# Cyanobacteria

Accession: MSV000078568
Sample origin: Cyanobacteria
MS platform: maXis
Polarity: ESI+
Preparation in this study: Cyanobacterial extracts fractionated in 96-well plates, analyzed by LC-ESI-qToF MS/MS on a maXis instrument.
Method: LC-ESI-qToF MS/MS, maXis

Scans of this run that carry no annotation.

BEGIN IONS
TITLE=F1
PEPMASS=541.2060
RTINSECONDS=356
151.0685 21
188.0491 22
208.0649 21
221.0450 23
235.0567 21
236.0627 24
243.0629 22
260.0070 24
267.0593 29
273.2164 47
341.2072 22
394.2487 21
395.2173 29
399.2068 25
402.4016 28
457.3036 21
462.2910 35
462.7910 44
465.2994 64
469.2308 22
479.2782 22
486.2791 24
486.3317 21
497.2694 21
497.3205 44
500.7877 38
505.2985 24
507.9858 21
509.2108 23
509.2826 100
510.2907 38
516.2757 25
520.2937 23
524.1679 25
539.2420 23
539.2994 66
END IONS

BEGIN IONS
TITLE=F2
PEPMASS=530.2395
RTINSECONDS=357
95.0143 12
124.0476 19
145.1025 12
151.0392 12
163.1552 12
174.0465 12
197.0654 12
203.1773 12
209.0477 13
227.1201 14
236.1269 21
241.1310 21
273.2191 14
288.2375 12
325.1634 12
325.6789 19
333.1690 14
334.6733 13
370.0649 14
409.2399 18
454.2380 16
462.2849 79
462.7883 74
463.2908 80
463.7811 25
467.2761 24
469.2311 12
470.3237 100
471.3217 43
472.3173 13
484.2721 12
484.7819 13
485.7921 12
490.2802 12
506.7756 16
527.3058 12
END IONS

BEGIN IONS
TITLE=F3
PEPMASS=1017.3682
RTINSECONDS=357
141.0351 4
145.1097 5
287.2283 4
305.2090 4
316.0698 4
364.1860 4
378.2591 5
400.1575 4
466.3044 5
469.2739 7
469.3144 4
470.3145 7
495.2789 6
497.2513 4
502.2616 4
507.2505 4
509.2823 11
510.2848 4
513.3141 4
519.2277 10
523.2621 9
526.3129 4
529.3165 8
530.3289 5
531.2673 100
532.2718 43
533.2828 11
534.2744 7
535.2933 12
541.3064 6
542.3090 6
548.2318 4
604.2680 4
719.3798 5
943.6025 4
997.5689 6
END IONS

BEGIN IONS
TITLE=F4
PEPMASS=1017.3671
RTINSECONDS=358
95.0861 6
159.0788 6
231.0635 8
256.2252 9
259.0998 6
297.2078 6
333.0782 6
375.2003 6
377.2613 13
415.1907 6
465.2993 7
472.3480 7
481.1414 7
485.2046 6
505.2841 14
509.2865 10
511.2925 6
515.3198 7
522.2654 8
526.2775 6
529.1453 7
530.2462 15
531.2665 100
532.2740 61
535.2635 13
535.3032 10
541.3028 9
562.3167 6
679.3303 6
740.5786 9
753.9155 7
762.1880 6
877.5649 7
935.5304 6
987.6052 6
992.6016 6
END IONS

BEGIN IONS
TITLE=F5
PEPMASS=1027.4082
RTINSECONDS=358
119.0839 7
249.0323 13
251.0473 10
375.2042 6
444.3127 6
453.0753 7
453.2046 8
465.3000 12
470.3192 16
480.7007 6
495.2980 6
497.2329 10
498.2295 7
503.2297 6
509.3008 8
510.2850 17
512.2552 6
523.2673 9
524.2574 7
525.2678 12
525.3104 18
527.2725 9
530.3425 24
531.2805 8
531.3471 23
536.2590 6
539.2865 8
539.3231 8
541.2136 9
541.3098 100
542.2319 9
542.3141 33
543.2664 8
543.3188 18
544.3345 7
983.5121 7
END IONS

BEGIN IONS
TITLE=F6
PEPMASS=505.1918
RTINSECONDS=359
109.0984 3
175.1105 3
187.0309 3
189.0763 2
193.1142 2
231.0590 6
273.2220 2
275.2343 3
295.2246 2
394.2483 4
398.3014 2
426.2931 2
430.3247 5
448.3384 4
449.2938 2
449.3436 2
458.3171 3
461.2935 3
462.2814 4
463.2955 2
464.2780 2
465.2966 100
467.2718 2
476.2693 3
482.2151 2
484.2774 6
485.2916 2
494.3282 2
502.2477 2
502.2906 2
502.3324 3
503.2791 3
END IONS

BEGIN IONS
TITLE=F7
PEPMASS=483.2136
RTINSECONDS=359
135.0778 13
137.0234 11
137.0570 7
147.1139 12
149.0221 12
161.1306 6
163.1084 7
165.0524 7
167.0692 10
173.1319 8
187.1463 13
189.1601 7
191.0674 7
201.1600 10
205.1617 7
225.1254 11
245.1135 10
255.2095 11
273.2184 47
274.2269 8
275.1761 7
283.1745 9
293.1862 6
335.1995 7
359.2312 9
377.2463 50
379.2598 28
395.2586 10
405.2420 22
419.2587 7
423.2500 25
423.2870 13
441.2622 23
451.2826 100
469.2934 88
481.2843 7
END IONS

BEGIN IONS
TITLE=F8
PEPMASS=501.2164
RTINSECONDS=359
127.1121 30
149.0186 45
153.0509 34
169.0427 28
172.1301 29
179.0674 32
183.0995 34
186.0239 53
186.0732 39
187.0325 52
188.1526 28
193.9945 29
201.1617 36
202.1545 36
210.0728 34
217.0807 29
219.1731 29
231.0643 32
263.1541 30
273.2260 49
295.1235 42
321.0200 30
397.2051 30
404.7516 36
420.2221 30
424.2399 30
435.2242 32
454.1978 30
459.2725 34
460.2161 34
463.2349 34
463.2753 33
465.2641 40
483.2707 100
484.2873 53
499.3391 38
END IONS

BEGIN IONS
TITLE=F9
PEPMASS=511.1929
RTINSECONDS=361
103.0560 4
145.1047 5
153.0509 5
162.1399 6
166.0576 5
174.1277 5
203.0211 4
207.1701 5
208.1766 4
231.0905 5
235.0181 5
252.1422 5
255.2036 5
267.1751 5
281.1433 5
292.1998 5
320.9843 5
324.1650 4
407.1852 5
407.2333 5
423.2527 5
426.1765 5
437.2285 5
444.7397 5
449.2694 5
459.2540 5
465.2968 30
466.2952 18
467.3069 5
478.7259 5
490.2679 5
495.2602 6
508.2973 8
508.3351 6
509.2855 100
509.5624 5
END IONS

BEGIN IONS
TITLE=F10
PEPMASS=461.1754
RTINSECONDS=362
133.0853 37
143.0818 35
175.1428 39
180.9600 55
187.0338 100
188.0489 31
189.0463 33
191.0680 42
212.8565 44
235.9281 31
249.1025 43
255.2196 45
263.1349 38
275.1503 39
279.8338 40
285.1277 35
301.2071 31
310.7892 38
313.2072 39
315.2283 31
324.8893 31
340.8139 36
350.6700 34
353.1261 32
361.1279 42
373.1371 31
383.1469 31
385.9797 37
392.7644 32
409.2800 33
423.2448 40
424.1623 32
431.1534 31
441.2585 44
443.2232 34
459.2959 56
END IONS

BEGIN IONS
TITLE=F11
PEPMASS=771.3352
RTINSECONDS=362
140.0679 77
153.0485 66
177.1234 52
179.1391 73
186.1330 52
226.9537 72
243.9415 72
253.1196 61
284.2146 72
305.1602 59
315.1506 63
335.1840 58
357.2023 59
368.8676 55
379.2154 56
383.3260 59
399.2702 65
417.1917 58
421.9727 66
433.2672 63
455.1528 76
461.2574 58
463.7725 52
467.2543 52
498.8907 63
505.2878 100
505.3251 54
506.2944 54
529.2183 52
530.3861 68
612.3062 62
615.2443 63
626.2449 66
725.2206 72
751.3059 63
767.5534 54
END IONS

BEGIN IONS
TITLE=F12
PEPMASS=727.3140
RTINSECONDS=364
132.9866 48
133.0830 43
159.0813 56
187.0350 100
189.0491 58
189.0847 49
203.0468 61
226.9532 55
237.1216 58
268.2953 43
273.1472 50
293.0885 45
296.2034 63
315.2425 56
331.1635 68
360.1794 50
360.8860 45
461.2624 59
486.0420 44
493.2585 51
495.2935 50
505.8665 73
509.3229 50
511.2917 45
525.2343 52
569.0461 44
589.2965 75
610.1860 48
651.1765 45
655.6066 57
656.3965 46
665.2661 45
665.3533 51
706.4037 45
707.4866 45
725.4404 44
END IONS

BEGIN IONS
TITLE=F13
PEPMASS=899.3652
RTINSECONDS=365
139.1110 2
187.0354 13
205.0409 4
243.1836 2
246.2215 2
273.2161 4
273.2523 2
275.2253 2
289.9288 2
297.2124 3
316.1933 2
371.0795 2
390.2562 3
419.2627 3
422.8066 2
425.2673 4
459.2086 3
461.2642 100
462.2668 45
462.3108 4
462.3507 2
463.2790 14
464.2758 3
465.2566 3
465.2885 4
466.2584 3
479.2743 4
483.3056 2
512.2816 2
593.2975 3
605.2559 3
851.5408 3
895.4900 8
896.5173 6
896.6052 2
897.5032 7
END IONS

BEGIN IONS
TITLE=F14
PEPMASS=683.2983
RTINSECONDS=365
225.1431 68
243.9444 56
245.0552 54
245.1175 54
249.1149 57
265.9601 59
267.1979 68
282.9612 71
337.1429 78
368.9553 54
381.0773 53
389.2152 66
395.0230 51
405.0399 65
449.2414 56
451.2807 63
461.2653 100
469.1958 81
475.3014 65
476.7383 78
481.7259 75
491.3288 56
495.2001 72
515.8954 53
561.2030 59
608.7904 65
620.3231 56
625.3635 57
626.8173 69
634.2420 56
639.3586 54
640.8286 87
653.2594 53
664.3779 53
679.4885 53
680.5644 59
END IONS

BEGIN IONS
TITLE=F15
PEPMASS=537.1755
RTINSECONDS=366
122.9207 6
125.0365 7
187.0340 27
187.0625 9
187.1550 7
199.0741 7
203.0693 7
205.0419 7
208.9927 7
236.0074 8
248.9391 9
295.8163 8
314.8784 6
319.0622 7
327.1597 6
332.9435 6
365.0405 10
403.2358 7
425.1338 7
447.2572 7
461.2624 100
462.2695 32
475.7440 6
476.2997 8
476.8252 9
478.2627 6
481.6822 7
485.2085 6
495.2714 9
496.2899 6
498.2720 9
502.0782 7
506.7437 7
517.7817 7
526.4430 7
534.8539 7
END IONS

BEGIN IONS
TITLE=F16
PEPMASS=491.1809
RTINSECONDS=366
143.0863 99
149.1326 58
166.0164 54
167.0641 57
173.1286 65
185.0512 62
189.1664 55
199.0234 60
200.1337 55
201.1597 56
217.0424 100
217.2565 54
231.1749 54
243.1493 61
244.0965 69
251.0972 58
275.2438 80
283.1216 75
289.2818 64
293.1698 52
299.1863 56
337.1499 69
337.2084 51
359.2203 54
363.2252 80
368.2635 58
382.3288 61
393.2924 52
395.2561 52
397.2682 52
451.2127 63
453.2849 56
455.2762 52
457.7283 54
471.2956 77
488.3158 87
END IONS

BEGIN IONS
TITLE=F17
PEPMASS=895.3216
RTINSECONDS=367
107.0490 3
139.1203 3
149.1277 3
187.0363 7
205.0503 3
217.1568 3
223.1529 3
253.1160 3
273.2212 5
274.2256 4
275.2357 2
277.0808 3
294.9372 3
397.1572 3
423.8052 3
425.1827 3
455.1691 3
461.2628 100
462.2661 24
463.2612 6
465.2557 3
477.2247 2
479.2833 4
480.2549 3
502.2968 3
510.2791 3
545.2623 3
576.1014 3
849.4900 3
851.4832 3
861.5020 3
877.4896 3
878.4815 4
891.4700 3
892.6169 3
893.4767 4
END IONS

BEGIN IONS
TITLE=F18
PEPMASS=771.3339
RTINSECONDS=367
151.0315 7
159.1086 7
187.0314 16
189.0488 7
219.9779 8
279.1249 7
296.2201 8
301.1447 7
303.1540 10
311.0483 8
325.0645 7
331.1991 9
332.1558 7
332.2538 7
335.1204 54
337.0970 7
354.8739 7
362.9181 7
370.6807 8
385.2250 9
397.1850 7
461.2645 100
462.2652 30
463.2685 14
481.2321 7
492.2777 7
493.2710 8
497.0877 10
520.3109 9
533.2671 7
566.2008 9
694.4836 7
696.2361 8
704.7148 8
725.4071 7
768.5533 7
END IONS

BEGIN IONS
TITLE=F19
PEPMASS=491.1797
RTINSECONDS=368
109.0991 46
121.0658 70
133.0990 49
149.0915 48
152.8639 54
155.0588 46
195.0686 53
201.1599 51
210.1306 53
215.1765 48
217.0446 73
226.9621 52
232.9819 60
264.9228 49
272.1746 47
272.9170 54
275.2468 80
283.1253 58
288.9181 80
377.2572 100
378.2445 49
380.2661 55
406.1661 74
423.2496 51
441.2558 48
441.2976 75
444.2327 55
447.2448 70
447.3121 68
449.2585 51
456.2018 47
456.2826 72
459.2200 49
463.2712 54
488.2333 53
489.2218 62
END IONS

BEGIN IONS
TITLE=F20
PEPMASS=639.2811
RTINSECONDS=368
196.1344 77
197.0635 68
244.1217 83
251.0849 87
263.0703 82
275.0578 63
275.1898 63
287.1404 77
322.0977 72
323.1091 77
323.1842 68
332.9436 62
335.1220 75
365.0900 62
365.1571 92
426.2547 100
430.9261 75
435.2741 68
439.3060 75
461.2434 68
463.2584 63
491.2099 87
517.2795 62
521.8558 75
526.3519 62
546.2438 65
553.2861 75
579.2968 70
586.3053 67
589.2286 82
614.8345 60
615.0270 65
618.3376 65
634.8688 70
636.3687 70
639.2815 95
END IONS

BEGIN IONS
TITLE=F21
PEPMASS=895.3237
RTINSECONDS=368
135.1129 10
145.1000 10
147.1252 10
193.1226 11
203.1431 11
211.1558 10
257.2198 12
273.2187 37
273.2589 10
274.2231 11
285.0370 13
301.0282 15
327.1022 11
345.1363 12
459.2627 10
461.2645 100
462.2705 17
479.2652 10
481.2545 10
493.3069 10
499.2534 10
569.2567 10
575.2416 17
587.2577 11
594.8157 12
603.2433 10
625.2990 13
665.6918 11
703.3167 10
733.2805 10
778.4736 13
849.4933 34
850.5009 18
859.4814 10
860.4832 11
877.4998 14
END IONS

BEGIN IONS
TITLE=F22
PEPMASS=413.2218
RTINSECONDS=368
109.1037 9
131.0820 10
135.1126 10
137.0587 100
139.0758 11
141.0587 13
149.1328 12
150.1551 13
151.0716 10
161.1322 15
163.0712 10
164.0739 11
165.0891 15
177.0899 15
177.1161 12
179.1044 9
179.1431 10
189.0901 11
189.1311 12
189.1639 28
191.1780 11
192.1146 9
206.0233 11
217.1922 12
219.1408 12
223.1799 11
240.1862 12
259.2424 25
271.2368 16
299.2142 11
335.1226 16
371.2714 12
382.1736 10
395.2949 32
396.2964 17
399.2900 10
END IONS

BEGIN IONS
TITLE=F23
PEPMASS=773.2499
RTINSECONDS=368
137.0651 11
187.0337 18
283.1454 9
297.2178 9
301.1990 9
304.0280 9
315.1964 10
331.1851 10
333.2015 10
335.1213 29
336.1241 9
336.2594 10
337.1028 9
339.2178 13
394.0588 9
427.2906 10
439.2852 10
452.1394 10
461.2645 100
461.4357 9
462.1669 10
462.2801 24
463.2284 9
479.2617 16
491.2849 8
493.2870 10
493.3290 10
495.2864 9
495.5767 10
664.2756 9
729.9221 12
739.3818 9
760.0959 8
770.2510 8
771.4860 39
771.5473 12
END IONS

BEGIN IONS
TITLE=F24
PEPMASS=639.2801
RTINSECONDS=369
197.1138 31
221.1573 26
227.1420 28
245.1220 27
245.1488 30
248.1205 28
248.2052 28
327.1239 25
352.0986 30
358.2033 26
361.1931 30
365.0825 29
365.2536 35
365.7710 30
369.2575 25
406.2704 32
428.6944 28
464.2526 36
506.2559 30
521.0290 26
534.1596 34
553.2973 32
563.0668 26
567.3480 27
569.2338 25
570.7180 44
573.1497 28
573.2878 41
577.2920 27
582.7599 26
592.2030 26
596.2629 30
597.2934 39
600.3122 26
611.3071 30
635.4420 100
END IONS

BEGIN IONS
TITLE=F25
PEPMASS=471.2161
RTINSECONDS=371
120.0499 11
135.0436 12
135.1161 15
146.1109 11
151.0398 15
153.0538 59
159.1139 16
175.1448 21
183.0646 12
187.1484 16
188.1514 13
191.0692 17
193.0830 17
199.1457 13
205.0915 11
217.0653 12
217.1580 12
219.0975 12
245.1189 15
245.2236 14
255.2050 18
256.2135 19
257.2210 17
269.9666 11
271.2043 27
273.2188 100
274.2240 19
341.0932 11
400.7587 12
413.2569 18
423.2446 13
425.2634 53
426.2735 21
439.2452 12
466.2742 11
469.2872 14
END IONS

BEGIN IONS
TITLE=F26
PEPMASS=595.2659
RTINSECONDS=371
78.9139 61
126.0644 61
143.0818 58
152.0459 54
203.0355 61
215.0873 57
219.1350 57
233.0367 59
259.1125 52
261.1922 61
282.1620 61
301.1415 66
353.1374 52
359.2134 57
383.1787 58
391.2281 67
435.2535 61
437.2234 56
471.2500 57
473.0963 63
481.2635 63
482.2286 67
508.2637 57
511.2332 53
527.2108 54
532.7029 58
537.1347 56
549.2291 61
552.2950 61
554.3284 57
555.2487 85
556.2884 100
558.3929 59
566.1970 66
573.2689 58
580.3032 63
END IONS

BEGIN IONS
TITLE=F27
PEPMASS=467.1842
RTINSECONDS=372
121.0639 38
133.9846 33
145.1027 32
147.1134 31
148.1215 30
153.0552 100
157.1075 44
163.1071 38
167.0694 30
171.1165 31
173.1344 37
193.0803 33
204.9996 33
205.1507 35
218.0997 36
231.1074 36
231.1757 31
233.1190 31
245.1554 31
245.2271 43
255.1421 37
261.2505 36
265.1371 32
271.1977 46
273.2196 67
281.2140 33
302.2168 31
311.1300 33
314.9674 31
322.1304 35
349.2524 31
399.2112 36
423.2511 39
424.3146 30
464.3305 45
465.2957 58
END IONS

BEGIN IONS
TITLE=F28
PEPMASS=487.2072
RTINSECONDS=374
109.0971 16
113.0246 10
133.0957 13
149.0960 12
159.1107 16
163.1060 15
163.1468 11
181.0458 10
187.1483 15
199.1458 11
201.1604 16
217.0791 10
235.1366 11
256.2177 9
257.2225 17
265.1985 11
273.2200 37
274.2223 9
275.2293 19
287.2352 11
377.2455 10
378.2460 15
379.2601 52
393.2441 12
397.2722 15
423.2475 27
423.2895 10
424.2440 10
439.2762 14
441.2623 100
442.2655 30
451.2787 15
467.2756 14
469.2979 19
485.2447 11
485.2910 37
END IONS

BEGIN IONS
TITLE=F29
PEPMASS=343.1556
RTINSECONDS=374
133.1130 5
135.0252 6
142.1243 6
153.0512 5
160.1297 7
177.1580 5
185.0164 6
206.1778 6
231.9719 5
243.1375 6
249.1185 6
277.0716 8
285.0676 5
300.1412 6
301.1394 100
302.1411 24
303.1398 5
320.1548 5
331.1746 5
336.1030 5
341.3177 6
END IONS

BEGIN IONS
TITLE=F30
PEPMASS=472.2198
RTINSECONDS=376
89.9270 19
91.0532 18
95.0764 17
107.0843 18
129.9864 18
135.0784 25
139.0549 17
149.1329 28
151.0465 18
153.0547 47
154.0616 18
156.0865 19
174.0833 18
175.0700 22
175.1493 35
187.0763 19
188.1747 17
189.1646 18
191.0654 17
197.0425 17
197.0833 18
203.1394 18
215.1780 31
219.1034 20
219.1705 18
221.0835 20
248.2076 19
266.0870 17
273.2212 100
274.2359 18
319.1747 20
343.2208 22
361.2319 22
383.2328 17
425.2639 31
469.2719 31
END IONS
